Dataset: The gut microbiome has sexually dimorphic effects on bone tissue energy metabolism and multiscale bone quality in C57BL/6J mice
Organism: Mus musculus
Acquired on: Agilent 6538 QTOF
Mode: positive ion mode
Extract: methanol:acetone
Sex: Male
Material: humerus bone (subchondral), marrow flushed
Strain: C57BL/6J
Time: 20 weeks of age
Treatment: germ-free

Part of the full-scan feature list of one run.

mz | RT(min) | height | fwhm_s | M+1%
453.312 | 0.84 | 1.6e4 | 5 | -
433.251 | 0.87 | 3.4e4 | 5 | -
419.179 | 0.87 | 2.8e4 | 5 | -
521.299 | 0.89 | 1.9e5 | 5 | -
332.325 | 0.91 | 3.7e5 | 5 | 25
360.357 | 0.91 | 6.0e4 | 5 | -
637.383 | 0.91 | 2.0e4 | 4 | -
667.360 | 0.91 | 9.1e3 | 4 | -
304.292 | 0.94 | 2.8e5 | 4 | -
604.438 | 0.98 | 2.2e6 | 5 | 36
560.407 | 0.98 | 2.1e6 | 4 | 31
516.380 | 0.98 | 1.0e6 | 4 | 30
460.262 | 0.98 | 8.9e5 | 5 | 14
472.353 | 0.98 | 4.4e5 | 4 | 30
625.385 | 1.00 | 5.0e6 | 5 | 32
581.354 | 1.00 | 3.3e6 | 5 | 32
537.333 | 1.00 | 2.3e6 | 5 | 30
648.459 | 1.00 | 1.5e6 | 5 | 36
493.306 | 1.00 | 1.3e6 | 5 | 27
620.428 | 1.00 | 1.3e6 | 7 | 34
576.401 | 1.00 | 8.9e5 | 5 | 33
415.208 | 1.00 | 7.3e5 | 5 | 28
851.391 | 1.00 | 5.0e5 | 11 | 51
449.279 | 1.00 | 4.6e5 | 5 | 25
532.379 | 1.00 | 4.5e5 | 5 | 32
119.082 | 1.00 | 2.0e5 | 5 | -
488.352 | 1.00 | 1.4e5 | 7 | -
405.255 | 1.00 | 1.3e5 | 7 | -
103.952 | 1.00 | 1.3e5 | 5 | -
639.395 | 1.00 | 1.3e5 | 5 | -
683.421 | 1.00 | 1.2e5 | 5 | -
597.336 | 1.00 | 7.8e4 | 16 | -
632.467 | 1.00 | 6.4e4 | 8 | -
588.436 | 1.00 | 4.3e4 | 12 | -
669.410 | 1.03 | 3.6e6 | 5 | 35
664.453 | 1.03 | 1.2e6 | 7 | 37
245.133 | 1.03 | 8.0e5 | 7 | 11
289.155 | 1.03 | 6.4e5 | 8 | 14
124.082 | 1.03 | 6.0e5 | 8 | -
438.187 | 1.03 | 2.6e5 | 11 | 17
488.290 | 1.03 | 1.1e5 | 15 | 33
136.110 | 1.03 | 1.0e5 | 10 | -
676.493 | 1.03 | 8.3e4 | 5 | -
122.095 | 1.05 | 3.8e5 | 10 | -
685.386 | 1.05 | 1.6e5 | 8 | 39
720.515 | 1.05 | 1.1e5 | 5 | -
764.539 | 1.07 | 5.5e4 | 8 | -
713.437 | 1.09 | 1.6e6 | 11 | 38
708.476 | 1.09 | 6.4e5 | 10 | 42
102.127 | 1.09 | 3.8e5 | 16 | 7
729.410 | 1.09 | 1.8e5 | 10 | 37
312.230 | 1.09 | 1.4e5 | 12 | -
453.164 | 1.09 | 3.0e4 | 10 | -
738.521 | 1.12 | 1.1e5 | 8 | -
231.117 | 1.12 | 2.5e4 | 5 | -
553.308 | 1.16 | 2.8e4 | 10 | -
560.407 | 1.19 | 1.0e6 | 11 | -
628.336 | 1.19 | 5.5e4 | 22 | 36
794.551 | 1.19 | 4.1e4 | 12 | -
574.424 | 1.19 | 2.0e4 | 5 | -
766.521 | 1.19 | 1.7e4 | 5 | -
780.536 | 1.21 | 8.6e5 | 11 | 43
752.509 | 1.21 | 3.2e5 | 11 | 42
604.429 | 1.23 | 2.0e6 | 10 | 39
243.117 | 1.23 | 2.8e4 | 16 | -
597.328 | 1.25 | 6.4e4 | 18 | 34
618.446 | 1.25 | 4.3e4 | 11 | -
578.406 | 1.25 | 2.3e4 | 10 | -
193.159 | 1.25 | 2.1e4 | 8 | -
604.609 | 1.28 | 3.8e4 | 5 | -
356.256 | 1.30 | 8.0e4 | 16 | -
648.459 | 1.32 | 3.3e6 | 8 | 35
620.428 | 1.32 | 5.6e5 | 10 | -
662.473 | 1.32 | 8.4e4 | 8 | 40
622.431 | 1.32 | 4.2e4 | 11 | -
838.573 | 1.32 | 3.2e4 | 7 | -
444.272 | 1.32 | 2.2e4 | 15 | -
134.113 | 1.32 | 2.1e4 | 14 | -
400.250 | 1.32 | 2.0e4 | 10 | -
824.562 | 1.34 | 4.8e5 | 11 | 45
641.358 | 1.34 | 1.2e5 | 11 | -
138.097 | 1.34 | 3.8e4 | 10 | -
818.462 | 1.37 | 2.4e4 | 14 | -
706.497 | 1.39 | 7.2e4 | 14 | 46
678.466 | 1.39 | 2.9e4 | 5 | -
321.123 | 1.39 | 2.3e4 | 19 | -
692.488 | 1.41 | 2.2e6 | 12 | 40
669.410 | 1.41 | 1.4e6 | 8 | 35
664.453 | 1.41 | 8.1e5 | 10 | 38
685.386 | 1.41 | 1.8e5 | 10 | 35
683.421 | 1.41 | 3.8e4 | 10 | -
173.076 | 1.44 | 3.7e4 | 26 | -
275.141 | 1.44 | 2.3e4 | 7 | -
319.132 | 1.44 | 2.1e4 | 23 | -
488.298 | 1.44 | 1.9e4 | 15 | -
333.182 | 1.46 | 4.6e4 | 12 | -
750.525 | 1.48 | 5.3e4 | 18 | 40
289.036 | 1.48 | 2.1e4 | 14 | -
727.449 | 1.50 | 5.9e4 | 11 | 40
722.495 | 1.50 | 2.9e4 | 11 | -
713.437 | 1.53 | 1.6e6 | 10 | 39
736.510 | 1.53 | 1.3e6 | 16 | 40
708.476 | 1.53 | 6.9e5 | 11 | 41
729.410 | 1.53 | 1.6e5 | 12 | 40
781.421 | 1.53 | 2.4e4 | 10 | -
861.487 | 1.53 | 2.4e4 | 40 | -
195.117 | 1.53 | 1.4e4 | 22 | -
319.169 | 1.55 | 2.3e4 | 12 | -
391.188 | 1.59 | 1.1e4 | 10 | -
532.323 | 1.62 | 9.8e3 | 14 | -
771.478 | 1.64 | 5.3e4 | 14 | 44
766.521 | 1.64 | 2.2e4 | 15 | 46
465.222 | 1.64 | 1.3e4 | 11 | -
493.306 | 1.64 | 1.0e4 | 25 | -
773.431 | 1.66 | 1.0e5 | 19 | 45
783.542 | 1.66 | 1.7e4 | 14 | -
795.552 | 1.66 | 1.4e4 | 10 | -
757.458 | 1.68 | 1.3e6 | 12 | 41
752.509 | 1.68 | 4.7e5 | 12 | 42
825.451 | 1.68 | 2.4e4 | 12 | 47
893.432 | 1.68 | 1.3e4 | 8 | -
217.185 | 1.78 | 1.6e4 | 23 | -
905.512 | 1.78 | 9.3e3 | 8 | -
218.103 | 1.80 | 7.0e4 | 29 | 16
217.164 | 1.80 | 3.0e4 | 26 | -
509.252 | 1.80 | 1.2e4 | 14 | -
435.215 | 1.80 | 1.0e4 | 12 | -
810.551 | 1.82 | 1.4e4 | 14 | -
796.533 | 1.84 | 2.4e5 | 15 | 46
815.500 | 1.84 | 4.4e4 | 14 | 53
801.487 | 1.87 | 9.3e5 | 14 | 43
817.457 | 1.87 | 5.3e4 | 40 | -
869.475 | 1.87 | 1.8e4 | 15 | 56
819.467 | 1.87 | 1.1e4 | 10 | -
827.571 | 1.87 | 9.9e3 | 10 | -
937.459 | 1.87 | 8.3e3 | 7 | -
363.155 | 1.89 | 2.0e4 | 34 | -
412.237 | 1.89 | 9.5e3 | 7 | -
239.142 | 1.93 | 6.3e4 | 15 | -
135.001 | 1.93 | 1.3e4 | 33 | -
203.011 | 1.93 | 1.1e4 | 7 | -
240.149 | 1.93 | 8.0e3 | 7 | -
284.203 | 1.96 | 6.8e4 | 15 | 13
912.611 | 1.96 | 5.1e4 | 34 | 55
360.357 | 1.96 | 2.5e4 | 31 | -
332.325 | 1.98 | 1.7e5 | 30 | 25
304.292 | 1.98 | 1.4e5 | 30 | -
305.300 | 1.98 | 3.3e4 | 37 | -
340.355 | 1.98 | 2.8e4 | 12 | -
882.602 | 1.98 | 1.5e4 | 11 | 58
868.586 | 2.00 | 2.0e5 | 12 | 47
407.182 | 2.00 | 2.9e4 | 22 | -
553.275 | 2.00 | 1.1e4 | 18 | -
479.241 | 2.00 | 8.9e3 | 8 | -
840.558 | 2.03 | 8.2e4 | 41 | 48
859.529 | 2.03 | 4.5e4 | 11 | 47
956.638 | 2.03 | 2.1e4 | 15 | 56
862.488 | 2.03 | 1.0e4 | 12 | -
489.813 | 2.03 | 9.8e3 | 29 | -
429.163 | 2.03 | 8.8e3 | 11 | -
845.516 | 2.05 | 7.6e5 | 11 | 48
434.250 | 2.05 | 1.2e5 | 8 | 49
913.503 | 2.05 | 1.7e4 | 8 | -
312.322 | 2.05 | 1.5e4 | 34 | -
451.242 | 2.05 | 9.5e3 | 8 | -
340.349 | 2.07 | 3.0e4 | 31 | -
294.932 | 2.07 | 9.9e3 | 44 | -
261.128 | 2.09 | 2.2e6 | 19 | 11
566.880 | 2.09 | 1.8e4 | 31 | -
498.891 | 2.09 | 1.8e4 | 33 | -
838.824 | 2.09 | 1.4e4 | 20 | -
301.122 | 2.09 | 8.7e3 | 18 | -
702.859 | 2.12 | 1.6e4 | 12 | -
770.841 | 2.12 | 1.5e4 | 22 | -
284.290 | 2.12 | 1.4e4 | 31 | -
608.866 | 2.12 | 9.5e3 | 12 | -
906.811 | 2.12 | 9.4e3 | 15 | -
226.948 | 2.14 | 1.4e5 | 38 | -
430.908 | 2.14 | 3.2e4 | 33 | -
328.230 | 2.14 | 2.8e4 | 15 | -
362.917 | 2.14 | 2.3e4 | 10 | -
634.865 | 2.14 | 1.6e4 | 31 | -
540.878 | 2.14 | 7.4e3 | 7 | -
230.245 | 2.16 | 3.1e4 | 23 | -
451.205 | 2.16 | 2.3e4 | 20 | -
258.275 | 2.16 | 1.6e4 | 29 | -
283.172 | 2.16 | 1.3e4 | 14 | -
597.302 | 2.16 | 1.1e4 | 14 | -
158.959 | 2.18 | 3.9e4 | 53 | -
903.555 | 2.18 | 3.5e4 | 12 | 49
451.212 | 2.18 | 2.4e4 | 22 | -
651.855 | 2.18 | 1.2e4 | 31 | -
923.800 | 2.18 | 9.1e3 | 29 | -
123.154 | 2.18 | 8.2e3 | 5 | -
991.792 | 2.18 | 8.0e3 | 20 | -
463.274 | 2.21 | 3.3e4 | 10 | 51
719.843 | 2.21 | 1.3e4 | 30 | -
200.945 | 2.21 | 1.2e4 | 10 | -
348.319 | 2.21 | 1.1e4 | 22 | -
905.510 | 2.21 | 9.2e3 | 5 | -
473.193 | 2.21 | 9.2e3 | 15 | -
889.538 | 2.23 | 5.2e5 | 11 | 46
456.264 | 2.23 | 4.1e5 | 10 | 48
884.586 | 2.23 | 4.0e4 | 37 | 54
453.786 | 2.23 | 1.5e4 | 11 | 89
957.527 | 2.23 | 1.4e4 | 8 | -
315.156 | 2.23 | 1.4e4 | 31 | -
787.831 | 2.23 | 1.2e4 | 25 | -
889.798 | 2.23 | 8.1e3 | 7 | -
305.154 | 2.28 | 1.0e6 | 18 | 13
507.292 | 2.28 | 2.6e4 | 16 | -
529.294 | 2.28 | 1.9e4 | 10 | -
583.873 | 2.28 | 1.3e4 | 41 | -
841.536 | 2.28 | 8.4e3 | 5 | -
515.882 | 2.30 | 1.3e4 | 38 | -
200.950 | 2.30 | 1.2e4 | 18 | -
345.145 | 2.30 | 1.1e4 | 15 | -
511.830 | 2.30 | 9.1e3 | 25 | -
137.106 | 2.32 | 2.7e4 | 95 | -
372.252 | 2.34 | 1.5e4 | 15 | -
517.218 | 2.34 | 1.0e4 | 15 | -
1076.764 | 2.34 | 6.0e3 | 16 | -
947.578 | 2.37 | 1.8e4 | 16 | 51
1008.778 | 2.37 | 6.4e3 | 15 | -
485.282 | 2.39 | 6.5e4 | 12 | 50
447.901 | 2.39 | 1.7e4 | 26 | -
510.336 | 2.39 | 1.7e4 | 10 | -
351.180 | 2.39 | 1.7e4 | 14 | -
855.819 | 2.39 | 1.1e4 | 27 | -
478.275 | 2.41 | 5.7e5 | 11 | 52
933.562 | 2.41 | 1.9e5 | 15 | 50
214.136 | 2.41 | 1.6e5 | 99 | 12
475.799 | 2.41 | 5.2e4 | 12 | 82
102.088 | 2.41 | 4.1e4 | 108 | -
206.170 | 2.41 | 3.2e4 | 16 | -
928.606 | 2.41 | 2.1e4 | 11 | 65
495.231 | 2.41 | 2.0e4 | 20 | -
104.165 | 2.41 | 1.3e4 | 11 | -
1001.552 | 2.41 | 8.5e3 | 5 | -
344.222 | 2.41 | 7.8e3 | 11 | -
551.305 | 2.43 | 2.0e4 | 16 | 66
212.140 | 2.43 | 1.5e4 | 101 | -
872.805 | 2.43 | 9.1e3 | 34 | -
940.791 | 2.43 | 8.1e3 | 23 | -
454.276 | 2.46 | 1.9e4 | 14 | -
226.152 | 2.46 | 1.3e4 | 54 | -
736.831 | 2.46 | 1.1e4 | 35 | -
804.819 | 2.46 | 1.0e4 | 31 | -
957.785 | 2.46 | 7.5e3 | 12 | -
349.176 | 2.48 | 6.3e5 | 16 | -
350.184 | 2.48 | 9.2e4 | 16 | -
327.197 | 2.48 | 1.3e4 | 14 | -
379.913 | 2.48 | 1.1e4 | 38 | -
668.844 | 2.48 | 1.1e4 | 29 | -
464.885 | 2.50 | 1.5e4 | 16 | -
889.798 | 2.50 | 9.1e3 | 12 | -
974.775 | 2.50 | 6.9e3 | 5 | -
123.088 | 2.52 | 8.1e5 | 31 | -
243.936 | 2.52 | 6.5e4 | 35 | -
617.850 | 2.52 | 1.1e4 | 8 | -
753.826 | 2.52 | 1.0e4 | 12 | -
540.345 | 2.52 | 1.0e4 | 8 | -
396.904 | 2.52 | 9.2e3 | 7 | -
821.808 | 2.52 | 9.0e3 | 11 | -
192.155 | 2.55 | 2.1e5 | 40 | 11
107.965 | 2.55 | 7.7e4 | 35 | -
156.135 | 2.55 | 1.8e4 | 38 | -
549.861 | 2.55 | 1.1e4 | 16 | -
175.952 | 2.55 | 1.0e4 | 23 | -
685.842 | 2.55 | 9.9e3 | 10 | -
481.879 | 2.55 | 9.5e3 | 7 | -
260.925 | 2.55 | 8.4e3 | 8 | -
838.804 | 2.55 | 8.3e3 | 7 | -
906.788 | 2.55 | 7.7e3 | 8 | -
1042.759 | 2.55 | 6.7e3 | 7 | -
507.300 | 2.57 | 4.6e4 | 22 | 52
532.355 | 2.57 | 2.1e4 | 12 | -
532.869 | 2.57 | 1.8e4 | 12 | -
539.262 | 2.57 | 1.4e4 | 23 | -
124.148 | 2.57 | 1.4e4 | 19 | -
116.102 | 2.57 | 1.3e4 | 48 | -
175.150 | 2.57 | 1.3e4 | 27 | -
600.860 | 2.57 | 1.3e4 | 31 | -
262.196 | 2.57 | 9.3e3 | 35 | -
311.923 | 2.57 | 6.3e3 | 12 | -
174.143 | 2.59 | 1.1e5 | 41 | -
272.178 | 2.59 | 1.2e4 | 25 | -
504.820 | 2.59 | 9.2e3 | 10 | -
500.290 | 2.62 | 3.8e5 | 25 | 52
497.812 | 2.62 | 8.4e4 | 10 | 62
977.593 | 2.62 | 5.4e4 | 27 | 54
972.632 | 2.62 | 1.1e4 | 11 | -
518.334 | 2.62 | 1.1e4 | 12 | -
118.120 | 2.64 | 2.8e4 | 121 | -
508.280 | 2.64 | 1.8e4 | 7 | -
250.196 | 2.66 | 2.6e4 | 15 | -
573.315 | 2.66 | 1.4e4 | 29 | 67
284.179 | 2.66 | 9.0e3 | 49 | -
393.206 | 2.68 | 5.3e5 | 15 | 18
103.952 | 2.68 | 1.5e5 | 135 | -
105.951 | 2.68 | 6.7e4 | 133 | -
120.097 | 2.68 | 3.0e4 | 78 | -
388.249 | 2.68 | 3.0e4 | 14 | -
476.292 | 2.68 | 2.1e4 | 15 | -
416.278 | 2.68 | 1.1e4 | 12 | -
453.157 | 2.68 | 9.4e3 | 12 | -
139.104 | 2.68 | 9.2e3 | 23 | -
409.178 | 2.71 | 2.7e4 | 11 | -
371.219 | 2.71 | 1.6e4 | 14 | -
200.950 | 2.71 | 1.0e4 | 10 | -
554.364 | 2.75 | 2.7e4 | 12 | 54
181.007 | 2.75 | 8.4e3 | 11 | -
551.885 | 2.77 | 9.6e3 | 8 | -
617.850 | 2.77 | 7.1e3 | 26 | -
529.310 | 2.80 | 3.2e4 | 27 | 59
319.132 | 2.80 | 1.9e4 | 22 | -
583.285 | 2.80 | 1.3e4 | 19 | -
526.833 | 2.80 | 1.1e4 | 14 | -
519.823 | 2.82 | 5.8e4 | 22 | 61
432.274 | 2.82 | 3.7e4 | 14 | 19
541.841 | 2.82 | 2.5e4 | 10 | 49
140.103 | 2.82 | 1.6e4 | 15 | -
540.353 | 2.82 | 1.2e4 | 14 | -
533.840 | 2.82 | 8.5e3 | 10 | -
137.041 | 2.82 | 7.9e3 | 15 | -
311.923 | 2.82 | 6.3e3 | 11 | -
124.082 | 2.84 | 8.6e5 | 15 | 8
522.300 | 2.84 | 2.1e5 | 25 | 56
138.097 | 2.84 | 1.0e5 | 49 | -
530.287 | 2.84 | 3.1e4 | 14 | 53
1021.617 | 2.84 | 1.6e4 | 26 | 53
548.842 | 2.84 | 7.7e3 | 16 | -
475.799 | 2.84 | 6.6e3 | 8 | -
152.115 | 2.87 | 1.6e4 | 83 | -
934.567 | 2.87 | 6.4e3 | 5 | -
498.806 | 2.89 | 1.2e4 | 14 | -
595.332 | 2.89 | 9.8e3 | 27 | 71
437.227 | 2.91 | 4.2e5 | 15 | 20
453.201 | 2.91 | 4.5e4 | 14 | 21
460.307 | 2.91 | 1.4e4 | 12 | -
166.128 | 2.91 | 1.1e4 | 82 | -
415.250 | 2.91 | 7.5e3 | 11 | -
217.097 | 2.93 | 9.1e3 | 18 | -
379.913 | 2.96 | 6.0e3 | 42 | -
576.376 | 2.98 | 3.1e4 | 10 | 70
551.820 | 2.98 | 1.3e4 | 14 | -
573.899 | 2.98 | 8.9e3 | 23 | -
294.932 | 2.98 | 7.0e3 | 64 | -
551.322 | 3.02 | 2.3e4 | 25 | 58
134.113 | 3.02 | 2.0e4 | 116 | -
453.157 | 3.02 | 1.1e4 | 38 | -
544.313 | 3.05 | 1.3e5 | 22 | 59
371.159 | 3.05 | 3.8e4 | 11 | 23
541.841 | 3.05 | 2.6e4 | 7 | -
552.302 | 3.05 | 2.6e4 | 12 | 52
385.171 | 3.05 | 2.0e4 | 10 | -
562.360 | 3.05 | 1.4e4 | 25 | 75
508.280 | 3.05 | 8.4e3 | 12 | -
507.128 | 3.05 | 7.9e3 | 8 | -
364.164 | 3.05 | 7.0e3 | 15 | -
357.143 | 3.07 | 3.7e4 | 10 | -
439.141 | 3.07 | 1.3e4 | 11 | -
425.131 | 3.07 | 1.2e4 | 12 | -
493.113 | 3.07 | 9.2e3 | 8 | -
627.308 | 3.07 | 8.9e3 | 16 | -
476.299 | 3.09 | 2.2e4 | 12 | -
343.126 | 3.09 | 1.3e4 | 23 | -
617.340 | 3.09 | 6.8e3 | 20 | -
542.838 | 3.09 | 6.6e3 | 11 | -
520.315 | 3.12 | 2.1e4 | 12 | 54
481.253 | 3.14 | 3.4e5 | 14 | 22
497.230 | 3.14 | 5.2e4 | 14 | 23
363.155 | 3.14 | 4.8e4 | 19 | -
139.104 | 3.14 | 9.1e3 | 12 | -
549.241 | 3.14 | 8.1e3 | 11 | -
504.328 | 3.16 | 1.3e4 | 12 | -
134.093 | 3.18 | 1.7e4 | 110 | -
595.909 | 3.18 | 7.2e3 | 20 | -
529.310 | 3.18 | 6.2e3 | 7 | -
205.063 | 3.21 | 5.1e4 | 19 | -
598.391 | 3.21 | 3.6e4 | 14 | 61
227.048 | 3.21 | 3.5e4 | 23 | -
295.033 | 3.21 | 6.6e3 | 12 | -
363.016 | 3.23 | 7.8e3 | 19 | -
573.332 | 3.25 | 1.5e4 | 23 | 74
567.327 | 3.25 | 1.5e4 | 27 | -
407.182 | 3.27 | 6.4e4 | 20 | 20
584.377 | 3.27 | 1.5e4 | 23 | 77
217.097 | 3.27 | 7.2e3 | 7 | -
575.316 | 3.27 | 7.0e3 | 12 | -
563.853 | 3.30 | 1.3e4 | 20 | -
595.349 | 3.30 | 8.4e3 | 37 | -
108.077 | 3.32 | 3.4e4 | 109 | -
200.950 | 3.32 | 1.6e4 | 25 | -
702.859 | 3.32 | 7.8e3 | 12 | -
671.337 | 3.32 | 6.8e3 | 20 | -
542.327 | 3.34 | 1.9e4 | 7 | 54
526.282 | 3.36 | 6.2e4 | 12 | 22
541.251 | 3.39 | 4.1e4 | 7 | 25
548.353 | 3.39 | 1.1e4 | 11 | -
